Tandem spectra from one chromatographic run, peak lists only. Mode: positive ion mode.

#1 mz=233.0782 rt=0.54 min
84.959:100 86.095:85 111.081:84 113.961:67 125.986:67 134.977:78 143.996:63 145.018:119 162.968:147 163.025:108 165.968:97 165.996:110 166.986:65 178.999:149 183.019:74 188.049:71 189.020:154 190.969:76 202.998:65 204.054:69 209.035:82 233.079:999

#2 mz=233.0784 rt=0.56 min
84.959:311 86.097:80 95.011:87 100.927:82 105.031:173 125.986:146 130.004:78 143.948:75 143.992:78 144.958:82 174.996:75 178.043:124 179.023:84 181.045:82 193.009:80 194.944:89 197.010:75 208.956:100 209.039:78 214.924:78 222.949:73 233.078:999

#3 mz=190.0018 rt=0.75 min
84.958:999 85.965:83 94.059:76 105.030:71 114.961:69 118.944:86 121.968:62 125.986:178 130.958:62 145.015:48 146.022:93 162.008:81 166.969:83 181.035:133

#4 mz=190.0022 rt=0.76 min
79.052:89 84.959:999 86.953:91 92.074:89 102.971:82 105.002:102 106.959:75 112.993:89 114.967:73 120.981:77 121.965:82 130.998:114 143.002:80 143.995:125 148.034:73 155.106:77 161.011:82 162.996:157 163.030:114 164.049:77 180.979:137 181.032:150

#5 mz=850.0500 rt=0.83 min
111.973:80 175.987:69 226.917:53 227.927:110 228.911:80 245.942:155 246.930:64 248.915:49 319.931:69 370.982:53 523.952:101 543.956:62 564.023:86 655.975:50 662.779:48 675.987:268 677.991:49 787.993:52 807.997:999 808.125:64 809.009:327 850.056:49

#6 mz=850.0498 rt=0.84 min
167.933:57 172.962:50 210.920:85 228.916:65 236.970:50 245.935:153 246.922:137 266.925:118 283.916:60 310.861:53 348.926:52 359.947:53 368.977:52 388.464:70 416.934:86 543.960:78 675.853:54 675.987:182 693.972:52 807.998:999 809.002:101 850.043:109

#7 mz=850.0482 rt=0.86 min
175.988:52 191.941:52 227.932:97 228.910:106 231.920:109 236.958:76 245.932:81 247.929:57 248.910:62 258.970:56 266.931:68 292.938:53 299.923:107 506.306:56 513.340:57 526.927:52 563.973:54 590.870:52 662.331:63 693.980:81 807.999:999 809.009:252

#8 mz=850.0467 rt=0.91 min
140.067:42 212.920:128 227.926:42 228.907:49 233.079:125 238.007:40 242.931:45 246.919:58 248.914:59 254.960:46 264.932:40 299.916:50 356.877:36 391.936:37 523.950:80 561.822:47 675.982:55 755.130:40 808.003:999 809.011:224 810.009:44 850.040:124

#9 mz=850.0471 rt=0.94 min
167.937:96 167.953:65 175.988:125 183.100:69 196.964:50 228.903:62 233.077:141 234.919:90 247.931:115 262.966:60 267.010:73 319.935:102 339.940:52 431.939:65 583.977:96 627.627:56 655.976:65 675.981:92 676.991:62 693.990:52 808.002:999 850.055:86

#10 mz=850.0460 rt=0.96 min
95.012:68 149.947:58 165.960:57 175.989:53 226.918:64 227.926:166 235.989:60 236.962:64 243.946:51 245.941:62 253.921:57 271.941:62 337.940:93 338.038:71 395.781:57 431.952:60 441.085:54 675.983:225 728.017:54 807.902:68 807.997:999 808.997:98

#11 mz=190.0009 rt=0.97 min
84.959:999 102.968:114 107.082:166 118.943:96 125.984:142 127.000:124 129.978:106 141.964:83 142.969:98 143.001:158 144.001:223 144.959:104 145.066:93 152.956:111 156.064:101 162.008:254 162.965:184 162.997:88 163.034:207 163.991:104 179.953:104 181.031:104

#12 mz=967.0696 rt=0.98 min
185.950:82 215.930:80 234.782:96 234.972:71 235.934:75 237.937:75 247.931:75 250.910:102 321.909:134 338.086:84 412.909:100 415.055:89 442.889:105 474.820:98 519.508:137 570.667:84 789.987:86 839.612:80 921.227:127 922.014:999 923.017:214 949.996:73

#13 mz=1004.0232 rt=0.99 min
84.081:121 177.981:71 212.107:169 233.078:78 306.867:73 321.944:60 349.989:62 397.913:85 413.909:57 475.149:67 477.865:59 532.386:71 537.188:57 700.945:69 732.511:75 769.938:71 859.503:57 902.012:57 943.994:999 944.996:101 946.002:119 959.937:80

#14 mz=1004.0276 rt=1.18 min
84.080:232 84.960:517 86.095:169 120.971:106 276.982:128 317.973:119 329.981:122 377.781:110 425.472:110 527.437:116 568.435:116 600.821:153 619.941:110 657.772:122 657.947:94 825.623:94 940.052:94 943.899:103 943.998:999 944.983:439 945.996:110 946.094:106

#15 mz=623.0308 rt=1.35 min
167.938:391 206.963:185 212.916:325 227.927:238 228.911:222 232.920:206 242.934:230 245.935:555 246.921:193 247.937:285 248.919:312 267.941:288 269.939:317 287.946:217 289.935:182 290.923:275 331.950:209 477.980:204 540.001:420 540.998:204 558.010:285 623.036:999

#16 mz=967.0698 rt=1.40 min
137.017:52 181.079:62 212.902:84 229.921:112 243.943:64 244.928:52 317.936:55 339.931:62 427.023:53 432.705:94 464.931:62 504.995:57 507.869:84 570.726:64 651.984:53 789.990:100 790.991:57 921.089:71 922.008:999 923.006:385 924.055:66 927.647:55

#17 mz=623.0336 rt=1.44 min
123.994:340 167.941:405 204.953:265 223.932:236 225.930:333 226.911:236 227.926:279 228.916:351 244.928:236 245.939:716 252.934:269 285.950:240 287.948:526 289.944:358 311.947:254 351.961:319 393.971:580 413.974:254 475.995:458 540.009:688 558.017:333 623.035:999

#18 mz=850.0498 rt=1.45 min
149.946:43 168.975:44 228.932:43 233.078:34 245.938:39 248.922:73 250.912:32 269.904:30 308.995:30 339.936:46 346.898:34 487.546:37 543.963:46 554.029:32 675.854:37 675.997:114 705.981:33 807.777:34 807.831:36 807.993:999 808.999:219 810.034:38

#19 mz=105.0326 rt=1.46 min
77.039:279 95.049:122 105.032:999

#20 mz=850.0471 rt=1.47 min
161.976:84 212.914:50 215.973:52 216.952:97 245.936:71 249.935:55 251.083:54 258.957:54 313.208:43 319.934:59 348.983:46 355.950:49 411.949:54 563.976:48 631.837:51 675.967:45 714.936:43 756.691:68 790.998:66 807.998:999 809.005:217 850.038:120

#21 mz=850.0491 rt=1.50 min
139.006:62 175.990:49 228.903:54 232.922:62 236.956:101 245.934:59 246.919:99 256.970:59 267.994:94 299.927:93 320.914:49 325.964:58 410.832:52 424.953:54 507.719:59 544.876:54 655.970:90 675.963:56 677.369:56 807.999:999 809.002:330 850.059:140

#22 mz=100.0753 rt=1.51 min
79.020:163 97.027:180 100.074:999

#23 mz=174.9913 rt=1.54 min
81.033:126 84.958:999 97.025:126 97.993:126 98.105:102 98.977:166 104.931:102 114.984:227 116.060:138 121.971:142 124.998:244 128.984:235 130.963:122 133.020:122 133.928:150 142.017:142 148.003:138 149.017:110 151.939:191 153.935:175 155.997:292 157.082:81

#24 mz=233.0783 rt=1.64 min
84.958:905 86.966:104 102.972:110 113.962:188 118.004:110 118.960:104 125.985:435 132.955:246 142.998:130 146.988:152 149.944:133 162.011:123 163.029:230 163.081:123 166.989:149 178.998:110 181.039:165 193.001:97 197.018:71 201.029:149 216.141:91 233.076:999

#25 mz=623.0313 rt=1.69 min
125.990:495 165.944:292 185.951:271 204.973:245 212.915:274 229.920:245 243.940:247 245.942:581 246.921:316 247.935:313 249.925:224 267.942:379 290.922:230 292.921:221 331.952:438 393.973:325 457.986:221 475.989:233 477.987:492 540.011:706 558.008:286 623.035:999

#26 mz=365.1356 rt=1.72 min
149.009:68 149.029:48 156.882:45 176.934:95 189.033:55 191.019:40 198.944:60 203.067:93 211.016:60 223.065:100 230.910:110 243.101:45 244.103:153 257.150:128 260.938:88 267.146:78 306.948:58 319.154:83 330.943:88 357.216:100 363.027:80 365.133:999

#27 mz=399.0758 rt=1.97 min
149.061:364 160.993:90 188.976:83 199.884:69 215.024:128 216.970:114 270.054:125 282.937:80 285.039:104 293.719:104 305.095:94 332.220:201 337.108:999 337.165:94 338.116:222 340.307:128 349.170:121 371.070:111 378.836:101 389.087:59 397.231:97 399.072:288

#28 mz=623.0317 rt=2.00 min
208.924:159 212.914:292 225.928:176 227.925:203 229.915:337 245.937:357 246.929:275 248.916:211 269.934:357 274.931:183 289.945:263 289.976:255 290.930:178 311.941:226 331.958:263 393.970:250 395.963:178 413.975:270 475.995:518 477.992:208 558.012:203 623.030:999

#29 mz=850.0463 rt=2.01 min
132.039:51 160.987:65 182.971:57 186.935:57 207.923:57 221.988:62 224.921:68 225.935:53 227.929:77 245.934:159 246.921:71 248.915:91 266.925:59 277.885:79 319.952:54 451.953:121 583.991:53 635.979:65 675.982:127 808.004:999 809.020:139 850.038:139

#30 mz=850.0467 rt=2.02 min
95.011:61 153.887:56 175.990:113 188.959:63 210.949:60 227.928:63 233.077:88 245.935:81 246.919:61 291.933:61 328.972:73 368.972:56 460.844:66 598.966:66 610.801:67 675.984:180 693.994:58 707.241:67 776.756:56 808.001:999 808.998:158 850.035:107

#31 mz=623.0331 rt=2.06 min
148.961:373 185.949:346 226.917:410 227.924:832 228.907:459 229.922:740 243.943:394 245.937:848 247.936:535 252.931:383 271.928:356 285.959:378 289.941:383 331.954:356 349.965:389 353.968:416 393.977:616 413.982:616 455.982:427 457.983:389 475.986:891 540.003:999

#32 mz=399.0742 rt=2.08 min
100.046:166 105.029:274 141.023:186 150.063:309 160.989:358 174.897:181 179.000:304 180.014:162 182.008:166 197.014:186 215.026:215 225.033:260 256.924:162 276.042:162 295.200:181 305.292:201 312.190:162 325.003:250 332.168:181 334.097:176 337.108:999 338.081:157

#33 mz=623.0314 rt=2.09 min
204.969:249 206.971:239 225.931:290 229.919:668 244.924:211 245.940:235 246.927:235 247.931:508 254.926:276 267.936:361 269.934:484 285.948:314 291.943:266 331.948:215 349.971:218 352.940:375 393.970:835 413.975:242 455.988:624 540.005:603 558.029:235 623.035:999

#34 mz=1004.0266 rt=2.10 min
83.015:48 84.959:89 105.035:69 191.966:74 259.931:74 338.862:51 377.898:52 439.077:55 461.980:52 489.222:44 499.440:52 514.390:70 567.424:47 647.490:60 674.822:48 790.012:67 859.262:50 903.950:50 922.010:57 943.918:83 943.998:999 944.998:276

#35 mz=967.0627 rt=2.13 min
149.950:144 185.941:70 216.951:79 248.011:123 249.024:97 250.920:67 321.934:151 391.084:93 412.785:83 454.928:74 496.335:114 639.363:83 677.970:169 688.795:70 790.512:114 799.768:88 803.530:109 816.793:74 827.786:81 922.016:999 923.022:151 924.021:100

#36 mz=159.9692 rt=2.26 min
84.959:620 88.935:204 97.065:116 97.967:958 98.972:120 102.969:139 106.031:259 106.941:208 113.960:537 114.964:120 115.961:153 115.980:356 118.943:458 120.984:106 122.096:79 128.949:139 129.039:65 131.976:319 136.953:435 141.096:328 143.006:176 159.968:999

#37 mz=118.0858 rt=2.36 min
96.031:55 118.086:999

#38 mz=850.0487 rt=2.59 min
165.954:76 167.935:87 183.877:83 215.975:78 228.912:93 236.963:111 245.937:83 246.923:109 248.914:95 250.913:99 265.088:80 288.986:74 317.940:95 319.944:116 415.888:83 446.827:76 567.786:80 675.981:244 696.016:102 807.999:999 809.009:253 850.038:107

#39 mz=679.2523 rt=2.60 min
139.980:88 160.181:95 164.082:88 213.022:102 223.063:88 223.905:100 224.878:76 238.952:104 268.124:76 311.047:97 337.044:118 337.105:593 337.409:109 338.112:188 364.980:79 365.135:999 366.137:130 380.966:90 411.138:86 529.804:86 637.531:114 638.939:93

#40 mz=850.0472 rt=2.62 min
77.037:46 135.977:57 175.975:51 183.957:49 225.924:53 230.949:48 233.016:40 236.954:50 245.931:49 282.961:38 359.950:49 391.089:52 430.014:39 452.907:40 461.026:39 489.380:48 505.141:57 563.969:77 675.975:138 789.986:52 808.004:999 809.006:215

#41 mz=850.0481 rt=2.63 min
209.093:48 218.971:47 227.926:59 232.923:91 245.939:135 246.918:47 248.788:48 248.920:42 268.918:42 276.972:45 295.053:40 333.280:40 359.943:42 374.999:49 411.906:47 431.937:45 469.881:62 717.199:41 807.997:999 808.995:138 809.984:46 850.044:47

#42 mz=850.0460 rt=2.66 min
105.028:85 155.981:97 175.986:78 185.952:90 218.962:70 227.931:125 247.942:70 267.004:73 277.859:78 353.898:76 377.963:85 547.032:73 572.880:75 583.980:102 632.049:75 675.987:343 697.011:81 807.723:95 808.006:999 808.999:161 810.029:95 850.048:112

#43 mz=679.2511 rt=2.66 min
149.059:78 163.081:75 239.879:100 265.888:98 268.864:85 277.813:90 337.106:673 344.117:80 365.136:999 366.138:130 367.148:100 405.020:85 442.930:115 445.961:95 483.417:176 531.947:98 532.858:90 535.862:88 560.025:105 570.677:75 610.955:85 637.548:110

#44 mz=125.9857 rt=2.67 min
82.064:74 84.959:999 96.008:87 107.041:106 110.983:114

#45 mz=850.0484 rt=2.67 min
180.979:104 183.943:160 203.021:117 236.954:104 237.942:136 245.943:139 246.925:107 248.916:245 258.225:101 271.787:104 288.004:128 289.939:117 299.930:104 319.933:146 543.965:104 574.830:123 675.985:288 694.001:186 745.754:109 808.014:999 808.999:125 850.047:200

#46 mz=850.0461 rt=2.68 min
101.992:56 133.978:68 176.942:60 227.926:86 238.995:60 245.941:147 305.028:65 313.032:62 316.074:56 328.966:57 329.977:54 373.053:56 451.950:58 471.960:88 477.865:67 500.991:54 543.958:108 544.957:67 620.366:67 675.991:157 808.003:999 808.997:160

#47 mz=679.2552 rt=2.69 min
132.983:50 165.021:66 174.953:50 267.832:66 301.017:58 301.053:58 315.038:50 336.332:51 337.103:450 338.108:98 361.200:56 365.133:999 366.142:243 370.988:55 447.034:60 472.013:60 532.504:66 532.936:63 557.795:51 617.046:68 624.901:58 626.014:66

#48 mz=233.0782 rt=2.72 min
84.960:100 100.992:76 105.032:299 139.008:94 165.011:76 175.075:82 179.103:103 193.039:79 193.976:70 197.008:188 209.178:64 233.076:999

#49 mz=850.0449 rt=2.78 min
95.011:47 167.937:54 173.989:60 205.961:48 213.116:57 228.909:70 245.936:81 246.918:82 371.041:48 472.935:56 543.973:66 547.093:49 563.971:52 564.956:50 606.881:56 655.963:72 675.967:85 695.967:52 738.955:56 808.001:999 809.010:104 850.050:105

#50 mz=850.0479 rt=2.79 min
127.986:41 167.940:55 204.056:58 216.927:45 223.067:43 245.936:73 246.916:70 256.958:44 266.852:43 270.912:43 284.022:41 328.988:43 339.941:62 396.886:43 410.929:47 469.966:58 507.243:60 675.959:179 745.892:44 808.004:999 809.001:170 850.047:57

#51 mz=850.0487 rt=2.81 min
152.999:51 155.978:57 165.198:82 210.916:52 228.905:69 243.944:64 248.914:115 287.970:53 328.968:55 384.927:60 403.960:65 411.931:74 471.951:76 543.962:106 596.492:61 603.298:72 675.973:295 759.015:55 808.001:999 809.010:137 810.005:82 850.053:162

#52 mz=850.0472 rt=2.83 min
104.034:90 123.079:101 163.013:103 175.990:176 216.949:105 227.919:110 233.081:121 245.936:145 246.918:261 248.918:123 328.963:130 435.833:140 458.459:101 520.189:112 543.960:136 561.973:99 571.984:92 676.989:143 807.993:999 809.000:277 810.003:108 850.054:169

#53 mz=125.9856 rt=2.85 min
77.014:67 84.077:126 84.959:999 93.056:126 93.984:162 99.042:118 102.970:194 113.029:205 121.001:249 121.029:43

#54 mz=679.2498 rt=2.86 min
105.028:279 110.973:148 126.024:157 149.067:179 160.987:218 179.001:222 233.075:179 247.992:157 337.106:606 338.107:249 338.364:196 339.121:188 365.134:999 366.137:401 399.033:157 418.075:218 459.938:153 484.996:157 498.161:192 516.923:179 522.650:214 543.846:205

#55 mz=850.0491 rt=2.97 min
128.983:46 179.002:73 228.910:114 245.937:132 249.905:53 276.938:47 335.795:63 434.949:49 440.976:59 471.963:47 490.480:58 563.962:85 612.998:49 618.555:47 635.982:57 671.123:70 675.976:172 736.970:49 807.933:78 808.005:999 809.007:178 810.007:55

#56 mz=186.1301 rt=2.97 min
84.958:999 85.963:245 86.954:141 95.015:141 102.969:119 105.027:156 111.130:115 116.950:108 120.979:123 126.059:152 133.050:115 135.085:100 145.111:227 145.148:152 149.012:123 158.968:137 163.113:360 163.940:200 164.106:163 181.040:130 181.126:130 181.945:152

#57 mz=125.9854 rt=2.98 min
84.042:221 84.959:999 91.049:128 102.971:400 113.963:157

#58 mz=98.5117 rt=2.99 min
77.997:271 81.936:141 85.000:209 85.020:231 87.001:378 96.008:999

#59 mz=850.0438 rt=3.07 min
175.991:118 224.058:67 227.922:128 245.939:181 246.923:83 247.936:71 248.910:79 254.968:70 307.030:94 336.345:214 411.051:80 452.940:71 490.827:82 543.957:128 584.969:99 612.948:68 635.978:96 674.285:83 675.974:70 694.006:80 807.997:999 808.998:241

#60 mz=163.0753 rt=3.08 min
75.025:159 75.966:180 76.049:180 84.959:218 95.006:138 95.049:239 97.993:138 100.990:162 105.034:999 126.032:152 127.094:646 137.053:425 138.056:138 145.079:128 145.101:311 146.976:135 149.063:138 150.061:197 152.065:187 157.012:156 161.048:121 163.078:906

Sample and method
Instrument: maXis
Study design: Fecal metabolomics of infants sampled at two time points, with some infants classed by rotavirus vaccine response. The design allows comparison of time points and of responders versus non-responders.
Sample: run type: blank
Dataset: CMI - UVA Fecal Metabolomics 10.11.2018
